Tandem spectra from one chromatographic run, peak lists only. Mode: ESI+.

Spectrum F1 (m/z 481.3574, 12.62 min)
125.1028  13, 150.1003  12, 220.9475  11, 225.0914  12, 244.9335  13, 299.1169  12, 327.9565  11, 461.4393  13, 479.3055  20, 481.3602  100

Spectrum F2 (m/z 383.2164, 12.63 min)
95.0832  9, 111.1115  6, 114.0910  8, 125.0934  7, 142.1173  7, 149.1315  7, 304.3017  9, 321.3094  12, 339.3371  8, 383.2163  100

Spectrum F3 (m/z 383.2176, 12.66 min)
95.0839  6, 100.0795  6, 121.1012  6, 145.0110  11, 172.9899  6, 185.0221  8, 187.0147  8, 190.9991  6, 338.3367  9, 383.2185  100

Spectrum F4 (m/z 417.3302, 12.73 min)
147.1129  8, 149.0965  9, 151.0733  100, 161.1302  37, 173.1286  13, 174.1349  10, 190.0953  8, 191.1055  25, 255.2081  20, 273.2186  30

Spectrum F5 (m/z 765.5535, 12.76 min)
309.2538  23, 337.2469  38, 355.2586  100, 356.2617  31, 357.2737  100, 358.2759  25, 373.2698  23, 374.2711  15, 729.5354  30, 730.5302  25

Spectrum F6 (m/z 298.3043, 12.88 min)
102.0880  15, 109.1021  8, 119.9563  9, 121.0976  12, 135.1128  9, 172.9636  15, 194.8586  10, 220.2148  9, 233.8934  15, 298.3063  100

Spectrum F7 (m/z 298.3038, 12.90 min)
102.0878  10, 110.0653  6, 112.1100  6, 117.9582  9, 130.1454  6, 135.1150  6, 194.8600  9, 228.8966  6, 230.8738  7, 298.3037  100

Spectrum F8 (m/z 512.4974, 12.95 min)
256.2608  100, 257.2613  51, 283.2548  57, 284.2696  19, 311.2919  25, 313.8591  18, 327.2215  17, 353.1701  17, 473.2553  17, 512.4962  95

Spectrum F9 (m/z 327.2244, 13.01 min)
116.9666  12, 185.8936  10, 192.8667  10, 215.1793  12, 215.8843  13, 238.8799  11, 245.8692  13, 261.8833  13, 325.2156  25, 327.2219  100

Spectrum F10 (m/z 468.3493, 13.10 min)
123.1184  10, 158.9697  10, 186.0649  15, 187.0744  9, 215.1793  10, 231.0705  9, 305.2733  9, 306.2820  14, 466.3508  9, 468.3487  100

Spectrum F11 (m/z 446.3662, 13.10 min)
149.0953  10, 163.1048  11, 164.0789  24, 165.0880  100, 166.0921  24, 191.1017  19, 203.1033  11, 205.1193  15, 428.3581  25, 429.3614  10

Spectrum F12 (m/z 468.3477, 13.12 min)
183.0239  18, 186.0573  38, 190.0796  17, 252.1683  22, 286.2187  18, 325.9571  17, 343.2115  17, 389.1997  17, 466.5251  28, 468.3516  100

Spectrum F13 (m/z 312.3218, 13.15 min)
111.0603  9, 131.1362  10, 144.1355  16, 156.1752  9, 186.1853  8, 207.0752  10, 253.9549  11, 256.0671  19, 310.3069  37, 312.3223  100

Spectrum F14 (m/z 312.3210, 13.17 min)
105.0647  13, 136.1222  11, 146.9918  11, 201.2081  13, 241.1616  12, 256.2537  13, 293.2257  13, 296.0850  11, 310.3045  15, 312.3237  100

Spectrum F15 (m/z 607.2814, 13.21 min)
277.1217  6, 309.1072  11, 480.1137  7, 492.2547  8, 547.2651  33, 547.3168  9, 548.2623  7, 549.2686  9, 605.3949  10, 607.2825  100

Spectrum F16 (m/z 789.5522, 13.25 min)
166.0901  3, 243.8143  4, 357.2754  5, 359.2855  3, 397.2650  4, 415.2721  4, 433.2990  5, 787.3963  3, 787.5413  4, 789.5508  100

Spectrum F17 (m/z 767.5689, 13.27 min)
167.1047  6, 187.1479  7, 207.1409  6, 221.1481  6, 275.2000  9, 321.2527  7, 339.2622  14, 357.2730  100, 358.2743  33, 359.2823  8

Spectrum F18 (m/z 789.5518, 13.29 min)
197.2156  9, 208.1176  9, 415.2713  13, 417.2983  9, 467.2849  10, 721.7630  9, 776.0524  10, 786.9859  9, 787.5350  10, 789.5493  100

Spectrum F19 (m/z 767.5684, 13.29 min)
149.1234  21, 311.2713  19, 340.2716  12, 357.2731  100, 358.2760  37, 359.2826  11, 373.2627  11, 375.3221  11, 401.1322  11, 403.1571  12

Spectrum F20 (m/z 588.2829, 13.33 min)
160.0842  2, 273.1180  7, 273.1549  4, 288.1418  20, 289.1439  8, 299.1346  8, 301.1488  100, 302.1514  26, 515.2524  4, 588.2767  5

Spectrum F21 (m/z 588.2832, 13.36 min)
229.1313  6, 273.1169  6, 273.1535  6, 288.1397  21, 289.1457  10, 299.1382  7, 301.1490  100, 302.1512  27, 303.1496  5, 588.2782  7

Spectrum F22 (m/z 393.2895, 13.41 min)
123.0387  12, 140.9915  10, 149.0203  100, 167.0286  16, 189.0003  13, 257.0500  10, 257.0937  13, 281.1663  16, 391.3110  13, 393.2857  65

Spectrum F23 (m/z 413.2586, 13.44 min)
171.0037  9, 189.0115  31, 288.1275  5, 301.1332  78, 302.1361  8, 303.1456  5, 367.3262  5, 411.2995  8, 411.4823  6, 413.2569  100

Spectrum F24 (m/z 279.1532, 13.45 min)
120.0826  10, 121.0215  16, 134.0953  9, 135.9291  9, 139.9632  9, 149.0202  100, 187.9855  10, 202.8770  9, 207.8876  10, 233.1531  10

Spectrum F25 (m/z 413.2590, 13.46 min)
134.0748  14, 140.0716  13, 149.0930  13, 189.0122  42, 261.2471  15, 301.1353  100, 365.6534  16, 410.4734  15, 411.3462  18, 413.2540  80

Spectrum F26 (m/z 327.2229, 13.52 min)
115.9641  20, 233.8955  11, 238.8752  10, 245.8720  11, 263.8842  11, 284.2870  16, 285.2394  8, 325.2133  11, 325.3167  16, 327.2203  100

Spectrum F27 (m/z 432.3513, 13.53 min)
145.0961  11, 149.0170  10, 150.0601  15, 151.0714  59, 163.1066  13, 164.0785  25, 177.0875  11, 189.0857  12, 191.1010  100, 416.1429  11

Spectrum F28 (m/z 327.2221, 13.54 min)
109.0974  8, 192.8748  8, 233.8971  9, 235.9060  9, 261.8894  8, 268.1628  8, 284.2922  9, 325.2080  24, 325.3149  14, 327.2235  100

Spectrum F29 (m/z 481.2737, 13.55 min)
113.0819  11, 124.9328  11, 126.9829  10, 149.1314  10, 151.1529  11, 167.0923  12, 176.1033  10, 461.4191  15, 479.3285  11, 481.2729  100

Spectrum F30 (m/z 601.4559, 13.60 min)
110.0859  11, 207.1373  11, 263.2295  10, 283.0484  11, 304.1966  12, 367.7196  10, 407.0805  11, 467.8101  10, 599.3763  10, 601.4528  100

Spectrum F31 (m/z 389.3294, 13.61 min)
109.0601  9, 149.0195  100, 172.0960  9, 184.8968  9, 195.1352  9, 209.0556  9, 227.0594  9, 239.0475  9, 343.1522  9, 387.3690  9

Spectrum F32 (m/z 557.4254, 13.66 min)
101.0666  8, 159.0488  11, 193.8484  10, 193.9757  8, 201.0148  9, 218.0739  9, 311.2213  8, 342.2964  9, 555.3677  13, 557.4269  100

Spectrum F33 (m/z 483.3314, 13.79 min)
100.0773  14, 161.0975  14, 190.8947  13, 233.0691  13, 291.3052  14, 312.2094  12, 441.2790  21, 442.3000  13, 480.5593  17, 483.3384  100

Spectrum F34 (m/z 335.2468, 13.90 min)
100.0736  78, 109.0948  75, 110.1124  67, 134.8990  70, 171.1056  67, 175.0569  70, 188.0961  70, 220.0739  100, 239.0769  86, 283.1204  79

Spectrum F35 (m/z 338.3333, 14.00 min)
106.0600  8, 107.0860  9, 116.1026  10, 119.0901  7, 130.1124  7, 150.0665  8, 158.9579  9, 223.1481  9, 282.2511  7, 338.3318  100

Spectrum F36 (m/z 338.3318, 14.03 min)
97.0620  11, 100.1111  11, 105.0694  19, 114.0831  10, 142.1206  11, 191.1750  12, 243.9694  11, 296.1461  11, 298.3119  12, 338.3306  100

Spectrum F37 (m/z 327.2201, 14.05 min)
166.0369  7, 166.1111  7, 210.8824  9, 234.8936  10, 235.8841  10, 245.8659  8, 261.8905  18, 265.1757  8, 325.1994  14, 327.2195  100

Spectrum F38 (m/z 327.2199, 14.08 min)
115.9619  14, 192.8715  19, 214.8649  11, 220.8571  24, 235.8947  13, 243.8763  20, 256.2486  21, 272.3087  11, 325.2018  36, 327.2200  100

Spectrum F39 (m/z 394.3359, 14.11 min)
106.0632  1, 119.0725  1, 134.0927  17, 135.0967  2, 251.1577  1, 252.1615  1, 322.2437  9, 323.2487  7, 324.2560  2, 394.3362  100

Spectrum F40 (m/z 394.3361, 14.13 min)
106.0616  1, 134.0928  21, 135.0965  2, 251.1598  1, 252.1667  1, 282.2106  1, 322.2446  9, 323.2492  6, 324.2547  1, 394.3365  100

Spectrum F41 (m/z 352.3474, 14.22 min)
122.0561  11, 156.1333  9, 181.9476  9, 201.0927  9, 226.1150  9, 278.2180  11, 284.2827  14, 291.2545  9, 294.0700  9, 352.3471  100

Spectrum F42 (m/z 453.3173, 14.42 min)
80.9420  8, 107.0810  7, 152.1103  7, 187.0294  100, 188.0283  15, 253.0765  8, 298.9762  8, 305.0454  8, 321.2198  8, 453.3122  9

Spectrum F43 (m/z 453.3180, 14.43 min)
149.0176  9, 165.1020  10, 187.0294  100, 188.0303  16, 192.8924  10, 264.1776  10, 302.9796  9, 315.1699  11, 325.1939  11, 390.0160  9

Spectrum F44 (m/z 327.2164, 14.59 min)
192.8659  9, 216.8878  8, 222.8586  11, 223.8586  11, 230.8470  8, 233.8864  9, 238.8701  9, 245.8672  10, 325.2056  16, 327.2159  100

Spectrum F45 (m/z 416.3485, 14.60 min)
150.0624  24, 151.0693  100, 152.0755  20, 164.0746  10, 165.0882  9, 173.0851  6, 177.0842  10, 191.0976  9, 192.1069  8, 416.3485  35

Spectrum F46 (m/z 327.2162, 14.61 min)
115.9575  18, 214.8711  16, 215.8773  18, 216.8812  14, 220.8567  13, 233.8897  17, 251.8975  15, 263.8863  18, 325.2022  36, 327.2174  100

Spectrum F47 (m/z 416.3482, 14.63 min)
137.0538  6, 150.0586  12, 151.0685  100, 152.0740  11, 177.0830  16, 191.0987  15, 206.1182  8, 234.8940  6, 414.3115  6, 416.3503  13

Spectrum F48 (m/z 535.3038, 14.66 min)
126.0884  16, 139.0353  19, 192.0972  16, 251.0901  17, 318.7754  17, 370.2244  20, 412.1289  16, 443.6811  16, 454.1421  16, 535.3095  100

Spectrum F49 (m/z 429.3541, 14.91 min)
135.0734  10, 137.0881  9, 149.0899  11, 163.1043  23, 164.0771  10, 165.0835  100, 166.0861  12, 177.0822  15, 191.0957  10, 205.1111  16

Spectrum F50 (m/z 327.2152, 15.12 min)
220.8597  17, 228.8807  12, 230.8802  12, 233.8877  19, 240.8682  11, 243.8731  21, 245.8686  12, 262.8796  11, 325.1959  17, 327.2155  100

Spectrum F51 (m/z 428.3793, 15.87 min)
179.1294  14, 188.1006  16, 189.0013  14, 191.0042  16, 195.0526  15, 206.1180  14, 213.1138  14, 269.1815  14, 316.1521  15, 428.3814  100

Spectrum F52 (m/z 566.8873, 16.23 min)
158.9629  77, 159.9692  7, 188.1029  7, 189.0747  6, 226.8748  8, 226.9511  100, 227.9503  14, 247.1525  6, 294.9363  7, 430.8083  6

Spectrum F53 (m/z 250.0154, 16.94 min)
113.9649  15, 115.9592  100, 133.9670  28, 155.9690  11, 180.9138  10, 201.8663  12, 204.9728  11, 220.0647  10, 224.9285  15, 245.7958  10

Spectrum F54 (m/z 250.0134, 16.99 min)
101.9879  15, 113.9657  12, 115.9605  100, 133.9698  33, 153.0187  12, 165.0004  32, 188.8508  12, 198.9332  21, 209.9828  12, 212.8498  12

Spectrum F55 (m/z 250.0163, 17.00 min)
113.9622  23, 114.9626  14, 115.9603  100, 133.9686  55, 135.9814  12, 152.9231  13, 164.9962  18, 185.9361  16, 206.9239  13, 207.0011  13

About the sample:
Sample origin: Homo sapiens
Instrument: maXis
Study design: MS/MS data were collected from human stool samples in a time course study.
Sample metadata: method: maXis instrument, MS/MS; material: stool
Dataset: Human Stool Study from Human Stool
Accession: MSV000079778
